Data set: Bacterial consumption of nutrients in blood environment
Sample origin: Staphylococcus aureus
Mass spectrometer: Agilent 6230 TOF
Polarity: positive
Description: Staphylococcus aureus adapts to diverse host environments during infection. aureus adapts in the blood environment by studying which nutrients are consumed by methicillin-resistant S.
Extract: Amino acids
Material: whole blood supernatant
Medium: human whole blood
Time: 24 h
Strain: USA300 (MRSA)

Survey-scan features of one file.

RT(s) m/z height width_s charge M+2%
1287 219.138 6.8e3 12 - -
1288 352.955 7.8e3 33 - -
1289 228.097 2.3e4 32 - -
1289 290.122 6.5e3 11 - -
1289 293.043 6.5e3 10 - -
1290 171.091 1.7e4 25 - -
1291 293.130 2.4e4 68 - -
1291 200.051 1.2e4 9 - -
1291 313.161 1.0e4 68 - -
1291 236.120 9.6e3 15 - -
1291 272.103 8.9e3 26 - -
1292 235.110 1.3e4 8 - -
1292 272.966 7.8e3 214 - -
1292 263.181 7.1e3 20 - -
1292 362.984 6.4e3 8 - -
1293 127.069 2.9e4 8 - -
1293 307.128 1.3e4 78 - -
1293 172.087 9.0e3 9 - -
1293 276.096 7.4e3 11 - -
1294 127.032 3.1e4 8 - -
1294 229.053 1.3e4 6 - -
1294 179.541 9.0e3 79 - -
1294 113.047 7.7e3 49 - -
1294 294.013 7.3e3 77 - -
1295 84.995 1.1e4 20 - -
1296 246.126 1.2e4 16 - -
1296 262.095 1.2e4 11 - -
1296 172.088 1.0e4 65 - -
1296 325.157 8.6e3 10 - -
1296 266.109 7.5e3 9 - -
1296 345.013 6.4e3 10 - -
1297 297.156 1.2e4 33 - -
1297 142.071 9.5e3 6 - -
1297 302.974 8.4e3 35 - -
1298 199.127 9.8e3 84 - -
1298 316.977 6.6e3 22 - -
1298 154.074 6.5e3 19 - -
1298 264.106 6.5e3 20 - -
1299 322.185 1.8e4 124 - -
1299 276.087 8.2e3 11 - -
1300 213.104 1.6e4 26 - -
1300 285.114 1.4e4 31 - -
1300 199.087 1.1e4 74 - -
1300 328.969 6.4e3 14 - -
1301 270.114 1.4e4 140 - -
1302 233.081 1.4e4 6 - -
1302 236.114 9.4e3 6 - -
1302 159.078 7.3e3 16 - -
1303 171.089 1.4e4 14 - -
1303 232.103 1.3e4 19 - -
1304 293.135 2.4e4 72 - -
1304 229.055 1.6e4 43 - -
1304 281.134 1.1e4 35 - -
1304 268.127 8.7e3 37 - -
1305 266.115 7.3e3 10 - -
1306 134.085 2.0e4 16 - -
1306 200.006 1.4e4 30 - -
1307 321.028 7.5e3 60 - -
1307 362.980 6.8e3 22 - -
1307 328.970 6.6e3 43 - -
1308 246.124 1.2e4 17 - -
1308 305.116 1.2e4 17 - -
1308 112.553 1.1e4 7 - -
1308 277.128 1.1e4 10 - -
1309 159.008 1.3e4 13 - -
1309 179.543 8.3e3 19 - -
1310 115.045 2.9e4 95 - -
1310 296.158 9.9e3 79 - -
1311 319.140 9.5e3 107 - -
1311 325.160 8.2e3 12 - -
1312 280.159 9.5e3 24 - -
1312 399.245 7.4e3 14 - -
1312 520.343 7.2e3 96 - -
1312 276.215 6.5e3 30 - -
1313 189.065 6.7e3 7 - -
1314 297.152 1.1e4 7 - -
1314 236.121 1.0e4 19 - -
1314 219.138 7.5e3 7 - -
1314 264.110 6.7e3 9 - -
1314 147.001 6.5e3 15 - -
1315 171.090 1.7e4 16 - -
1315 200.049 1.1e4 5 - -
1315 179.540 8.0e3 6 - -
1317 278.205 1.8e4 8 - -
1317 240.126 9.0e3 23 - -
1317 276.087 8.2e3 9 - -
1317 175.030 6.9e3 15 - -
1318 203.062 1.7e4 33 - -
1318 172.089 9.7e3 20 - -
1318 146.575 7.6e3 203 - -
1319 154.071 7.1e3 5 - -
1320 233.078 1.4e4 23 - -
1320 209.185 7.5e3 32 - -
1321 297.156 1.1e4 18 - -
1321 212.103 7.3e3 11 - -
1321 219.137 6.4e3 8 - -
1322 293.132 2.6e4 27 - -
1322 277.126 1.0e4 15 - -
1322 273.080 9.0e3 9 - -
1322 276.092 7.6e3 12 - -
1323 203.058 1.7e4 11 - -
1323 104.105 1.4e4 88 - -
1323 112.554 1.1e4 23 - -
1323 315.023 7.7e3 7 - -
1323 362.986 6.7e3 4 - -
1324 302.972 8.0e3 23 - -
1325 56.974 9.5e3 133 - -
1325 316.976 6.9e3 21 - -
1326 127.031 3.1e4 39 - -
1326 295.207 2.1e4 41 - -
1326 399.245 7.6e3 23 - -
1327 233.083 1.3e4 19 - -
1327 235.115 1.3e4 13 - -
1327 272.105 9.6e3 19 - -
1327 325.164 7.8e3 9 - -
1327 224.105 7.1e3 9 - -
1328 159.009 1.5e4 25 - -
1328 305.117 1.3e4 74 - -
1328 248.086 1.2e4 13 - -
1328 312.151 9.5e3 153 - -
1328 203.098 7.9e3 9 - -
1329 313.997 9.6e3 81 - -
1329 113.050 7.6e3 8 - -
1331 248.092 1.2e4 8 - -
1331 262.093 1.2e4 11 - -
1331 236.116 9.4e3 8 - -
1332 241.099 3.4e4 141 - -
1332 176.042 7.8e3 71 - -
1332 209.184 7.6e3 14 - -
1333 266.112 7.6e3 25 - -
1334 127.069 2.9e4 39 - -
1334 262.099 1.3e4 52 - -
1334 278.145 9.6e3 6 - -
1334 199.126 8.5e3 10 - -
1335 115.080 1.3e4 22 - -
1335 254.116 8.8e3 14 - -
1336 280.163 9.9e3 9 - -
1336 232.151 9.2e3 22 - -
1336 240.127 8.6e3 26 - -
1336 250.177 6.6e3 7 - -
1337 228.098 2.5e4 20 - -
1338 203.063 1.8e4 47 - -
1339 297.154 1.2e4 9 - -
1339 84.995 1.0e4 17 - -
1339 67.522 6.8e3 82 - -
1340 279.128 1.4e4 21 - -
1340 285.114 1.3e4 24 - -
1341 127.047 2.9e4 30 - -
1341 311.029 1.3e4 70 - -
1341 235.111 1.3e4 5 - -
1341 170.076 1.1e4 9 - -
1341 192.080 1.1e4 20 - -
1341 294.014 6.8e3 31 - -
1342 232.103 1.4e4 113 - -
1342 112.554 1.2e4 75 - -
1342 345.015 6.3e3 56 - -
1343 182.107 2.7e4 173 - -
1344 309.145 1.3e4 17 - -
1344 262.095 1.3e4 11 - -
1344 236.112 1.1e4 6 - -
1344 323.159 9.6e3 72 - -
1344 296.159 9.6e3 25 - -
1344 212.106 8.6e3 41 - -
1344 266.111 8.3e3 8 - -
1344 302.968 8.1e3 5 - -
1344 351.164 6.4e3 14 - -
1345 235.116 1.4e4 17 - -
1345 216.089 7.3e3 6 - -
1345 362.980 6.7e3 28 - -
1346 327.145 1.2e4 52 - -
1346 325.161 8.5e3 13 - -
1347 159.005 1.3e4 5 - -
1348 76.034 1.6e4 7 - -
1348 104.099 1.2e4 14 - -
1349 273.083 8.9e3 25 - -
1349 209.186 7.2e3 9 - -
1351 280.155 9.1e3 9 - -
1352 295.206 2.0e4 33 - -
1352 159.010 1.4e4 7 - -
1352 280.162 1.0e4 13 - -
1352 154.073 7.2e3 36 - -
1353 279.124 1.4e4 9 - -
1353 278.145 1.0e4 18 - -
1353 254.116 9.3e3 25 - -
1355 290.126 6.4e3 33 - -
1356 200.006 1.4e4 6 - -
1356 248.084 1.2e4 9 - -
1357 281.136 1.2e4 21 - -
1357 296.161 9.1e3 16 - -
1357 192.086 9.0e3 9 - -
1357 218.149 6.6e3 12 - -
1359 277.126 1.1e4 29 - -
1359 232.152 8.2e3 60 - -
1359 224.104 7.0e3 13 - -
1359 256.114 6.8e3 9 - -
1359 104.059 6.5e3 17 - -
1360 315.024 8.1e3 20 - -
1361 171.087 1.6e4 8 - -
1361 233.080 1.4e4 7 - -
1362 171.091 1.7e4 33 - -
